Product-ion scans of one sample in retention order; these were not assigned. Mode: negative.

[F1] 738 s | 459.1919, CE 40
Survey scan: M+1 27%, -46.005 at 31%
[63.908 100]
[96.973 86]
[101.140 97]
[328.029 92]
[363.916 86]
[385.286 92]

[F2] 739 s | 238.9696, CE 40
[59.014 100]
[97.081 5]
[116.929 26]
[194.907 10]
[223.029 50]

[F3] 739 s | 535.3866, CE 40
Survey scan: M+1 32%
[85.030 29]
[89.061 24]
[236.073 23]
[302.284 37]
[535.386 100]

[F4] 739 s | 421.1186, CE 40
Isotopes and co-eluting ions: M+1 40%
[251.922 28]
[252.867 16]
[302.304 26]
[333.268 17]
[338.170 17]
[421.119 100]

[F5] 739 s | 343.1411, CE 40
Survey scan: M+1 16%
[99.926 54]
[142.925 61]
[153.892 26]
[248.124 23]
[259.024 22]
[302.300 36]
[343.143 100]

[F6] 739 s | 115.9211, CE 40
[99.926 39]
[100.926 1]
[115.921 100]

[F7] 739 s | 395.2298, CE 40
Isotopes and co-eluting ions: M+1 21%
[59.014 57]
[91.990 16]
[117.125 17]
[216.942 17]
[243.855 18]
[302.285 100]
[341.907 16]
[346.961 20]

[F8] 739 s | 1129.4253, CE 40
[96.009 58]
[127.051 73]
[128.036 65]
[208.109 49]
[244.001 47]
[302.299 100]
[790.720 48]
[1036.877 54]
[1108.802 60]

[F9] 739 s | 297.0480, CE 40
[77.940 40]
[103.099 36]
[149.010 62]
[149.025 40]
[202.978 36]
[278.996 67]
[297.047 100]

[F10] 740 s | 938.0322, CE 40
[82.031 48]
[87.056 68]
[96.009 100]
[127.052 83]
[128.036 93]
[129.069 60]
[151.905 49]
[164.036 64]
[208.111 72]
[440.960 49]
[444.160 48]
[549.854 45]
[648.047 51]

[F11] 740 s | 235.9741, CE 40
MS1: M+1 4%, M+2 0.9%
[59.014 100]
[191.984 8]
[208.951 3]
[235.974 5]

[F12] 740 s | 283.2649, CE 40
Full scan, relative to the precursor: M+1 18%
[70.815 1]
[283.265 100]

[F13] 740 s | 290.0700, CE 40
[144.033 67]
[145.029 100]
[183.131 40]
[213.768 51]

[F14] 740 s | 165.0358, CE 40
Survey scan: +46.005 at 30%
[54.031 24]
[106.860 22]
[118.925 41]
[145.030 100]

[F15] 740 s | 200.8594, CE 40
[59.014 5]
[99.926 100]
[100.926 4]
[200.860 70]

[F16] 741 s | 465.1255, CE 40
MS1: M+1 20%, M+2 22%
[56.745 50]
[63.300 44]
[86.305 49]
[90.848 42]
[116.929 100]
[267.945 52]
[465.123 69]

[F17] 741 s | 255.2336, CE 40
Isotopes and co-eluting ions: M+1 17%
[255.170 1]
[255.234 100]
[255.313 1]

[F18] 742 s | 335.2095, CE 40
[80.965 68]
[83.071 24]
[104.857 26]
[117.935 28]
[141.928 34]
[142.925 35]
[303.182 78]
[315.658 25]
[335.209 100]

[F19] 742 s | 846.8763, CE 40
[96.009 100]
[127.052 66]
[128.035 63]
[153.033 45]
[199.826 40]
[224.106 37]
[302.270 73]
[302.309 95]
[313.229 40]
[491.037 47]

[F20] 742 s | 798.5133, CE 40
[72.062 28]
[80.964 26]
[87.057 32]
[96.009 60]
[106.104 27]
[109.041 36]
[110.025 35]
[127.052 54]
[128.036 100]
[129.068 58]
[180.079 40]
[208.111 47]
[224.105 33]
[225.137 28]
[302.300 37]

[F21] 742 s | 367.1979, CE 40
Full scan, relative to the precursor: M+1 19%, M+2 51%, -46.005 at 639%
[96.960 100]
[125.864 42]
[142.926 60]
[143.890 38]
[155.097 32]
[181.113 39]
[222.894 32]

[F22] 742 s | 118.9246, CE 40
[99.926 3]
[101.924 7]
[101.931 1]
[102.930 1]
[118.925 100]

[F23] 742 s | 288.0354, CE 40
[86.025 18]
[126.027 19]
[142.925 38]
[202.994 19]
[288.035 100]

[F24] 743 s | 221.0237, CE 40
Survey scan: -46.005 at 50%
[59.014 3]
[75.934 2]
[87.007 3]
[89.002 9]
[126.052 2]
[221.024 100]

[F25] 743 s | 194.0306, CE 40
[59.014 81]
[64.980 37]
[130.017 84]
[131.014 47]
[176.896 100]

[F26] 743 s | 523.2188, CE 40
[51.998 47]
[60.040 52]
[71.045 45]
[93.111 56]
[405.136 51]
[505.206 100]

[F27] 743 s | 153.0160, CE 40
[112.114 3]
[129.895 3]
[133.010 100]
[153.016 15]

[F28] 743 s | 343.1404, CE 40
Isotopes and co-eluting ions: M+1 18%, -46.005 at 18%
[99.926 37]
[142.925 28]
[176.896 27]
[177.904 25]
[247.045 19]
[249.736 22]
[302.354 19]
[343.140 100]

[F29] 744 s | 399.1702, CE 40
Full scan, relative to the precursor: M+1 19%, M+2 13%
[55.963 4]
[75.942 4]
[123.917 4]
[154.948 100]
[172.959 4]
[187.229 4]
[312.174 4]
[338.096 4]
[399.168 12]

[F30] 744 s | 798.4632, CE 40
[57.913 36]
[96.009 100]
[101.974 48]
[128.036 50]
[172.954 38]
[200.927 44]
[210.874 40]
[255.275 41]
[269.727 47]
[302.305 65]
[391.832 41]

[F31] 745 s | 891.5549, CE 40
[96.009 60]
[106.018 56]
[237.210 60]
[300.886 49]
[302.284 100]

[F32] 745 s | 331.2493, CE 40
[59.014 29]
[82.936 21]
[141.929 36]
[142.925 100]
[149.132 30]
[149.839 22]
[331.247 88]

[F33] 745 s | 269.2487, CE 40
[128.104 13]
[269.249 100]

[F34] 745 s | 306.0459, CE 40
[60.029 8]
[105.900 10]
[130.018 16]
[131.014 17]
[149.129 10]
[174.025 100]
[175.021 69]
[191.892 9]
[262.038 16]
[288.035 100]
[306.046 24]

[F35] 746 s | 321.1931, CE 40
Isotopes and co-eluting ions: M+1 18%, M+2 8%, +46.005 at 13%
[74.991 3]
[76.970 43]
[84.071 2]
[94.981 8]
[134.994 3]
[141.930 2]
[142.925 4]
[150.989 9]
[152.968 4]
[248.809 2]
[279.323 2]
[287.151 6]
[302.293 3]
[303.182 44]
[304.182 3]
[305.160 8]
[321.193 100]

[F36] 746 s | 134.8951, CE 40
[99.926 5]
[117.919 1]
[134.895 100]

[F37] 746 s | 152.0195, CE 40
[55.755 6]
[82.428 6]
[132.013 100]
[133.009 42]
[152.021 13]

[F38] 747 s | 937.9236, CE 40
[375.135 100]
[473.919 85]

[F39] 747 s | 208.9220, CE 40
[171.986 15]
[178.911 100]
[208.923 25]

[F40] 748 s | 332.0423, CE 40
[56.034 24]
[79.941 24]
[129.904 28]
[142.925 100]
[288.035 36]
[314.032 40]
[332.042 80]

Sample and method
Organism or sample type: Mus musculus
Mass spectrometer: Thermo Q Exactive HF hybrid Orbitrap
Study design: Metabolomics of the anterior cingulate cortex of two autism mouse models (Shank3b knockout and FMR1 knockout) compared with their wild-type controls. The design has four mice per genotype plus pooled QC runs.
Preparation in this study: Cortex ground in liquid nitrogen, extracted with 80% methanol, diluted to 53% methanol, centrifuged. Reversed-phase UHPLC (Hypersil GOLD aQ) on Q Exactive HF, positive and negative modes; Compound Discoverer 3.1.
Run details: material: anterior cingulate cortex; strain: FVB129 (wild-type control for FMR1); genotype: wild type; sample source: Anterior Cingulate Cortex
Dataset: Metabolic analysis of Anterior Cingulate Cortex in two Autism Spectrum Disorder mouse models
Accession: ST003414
